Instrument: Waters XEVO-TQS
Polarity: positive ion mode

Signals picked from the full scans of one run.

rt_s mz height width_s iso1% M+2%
435 122.646 2.4e6 23 - -
437 110.165 2.4e6 53 - -
437 94.676 1.9e6 7 - -
438 123.990 2.3e6 38 - -
438 56.273 2.1e6 40 - -
439 113.045 2.2e6 8 - -
439 142.807 2.1e6 8 - -
440 279.586 2.0e6 16 - -
441 279.714 2.8e6 4 - -
441 149.208 2.2e6 15 - -
442 124.118 3.4e6 4 - -
442 83.091 2.5e6 49 - -
444 80.722 2.9e6 16 - -
444 124.246 2.7e6 12 - -
444 137.815 2.2e6 17 - -
444 178.842 2.1e6 10 - -
446 180.762 4.3e6 8 - -
446 70.226 2.5e6 19 - -
446 154.968 2.2e6 37 - -
447 279.906 2.5e6 7 - -
448 279.842 2.0e6 37 - -
449 95.700 2.1e6 26 - -
449 80.850 2.0e6 16 - -
449 55.696 2.0e6 42 - -
450 109.781 2.0e6 19 - -
451 82.899 2.4e6 19 - -
451 124.182 2.1e6 53 - -
452 97.364 2.2e6 43 - -
452 155.032 2.1e6 19 - -
452 138.647 2.1e6 12 - -
452 56.529 2.1e6 19 - -
453 112.085 3.5e6 53 - -
453 123.222 2.5e6 23 - -
453 110.293 2.3e6 9 - -
453 148.632 2.1e6 34 - -
454 123.734 2.6e6 94 - -
454 82.579 2.0e6 17 - -
455 164.889 3.8e6 7 - -
456 148.696 2.3e6 18 - -
456 155.096 2.1e6 40 - -
458 165.209 2.3e6 10 - -
459 125.910 2.5e6 7 - -
459 138.135 2.3e6 14 - -
459 119.382 2.1e6 16 - -
460 83.155 2.4e6 35 - -
461 70.226 3.1e6 3 - -
461 111.509 2.8e6 27 - -
462 148.888 2.5e6 59 - -
462 148.824 2.3e6 43 - -
463 138.775 2.0e6 12 - -
464 112.149 4.4e6 8 - -
464 143.127 2.6e6 29 - -
464 122.902 2.5e6 7 - -
464 142.615 2.3e6 14 - -
465 57.105 2.0e6 42 - -
465 138.263 2.0e6 9 - -
466 109.973 2.2e6 36 - -
466 142.743 2.1e6 38 - -
467 96.596 4.3e6 6 - -
467 111.765 3.8e6 41 - -
467 164.505 2.0e6 10 - -
468 180.634 4.4e6 13 - -
468 143.255 2.3e6 30 - -
469 148.568 2.2e6 14 - -
471 149.016 3.2e6 16 - -
471 94.804 2.1e6 8 - -
471 123.670 2.0e6 30 - -
472 68.625 2.5e6 11 - -
472 58.449 2.4e6 39 - -
473 82.579 2.4e6 11 - -
473 138.583 1.9e6 42 - -
474 98.260 2.2e6 21 - -
474 138.455 2.0e6 6 - -
475 111.701 3.4e6 6 - -
476 112.213 3.2e6 55 - -
476 280.226 2.2e6 19 - -
476 110.165 2.1e6 25 - -
476 80.978 2.1e6 51 - -
477 179.162 2.4e6 8 - -
477 154.648 2.0e6 8 - -
478 55.632 2.2e6 34 - -
478 155.160 1.9e6 7 - -
479 111.573 2.5e6 66 - -
479 142.743 2.4e6 39 - -
479 95.252 2.1e6 16 - -
481 110.101 2.1e6 23 - -
482 142.615 2.0e6 9 - -
484 58.321 2.5e6 16 - -
486 138.903 2.8e6 15 - -
488 122.198 2.0e6 17 - -
489 279.906 2.5e6 11 - -
489 109.589 2.1e6 18 - -
490 128.982 2.0e6 26 - -
491 95.828 2.5e6 13 - -
491 83.091 2.4e6 24 - -
491 165.145 2.4e6 21 - -
491 148.760 2.3e6 34 - -
491 94.676 2.2e6 49 - -
491 124.182 2.0e6 22 - -
492 164.633 2.0e6 65 - -
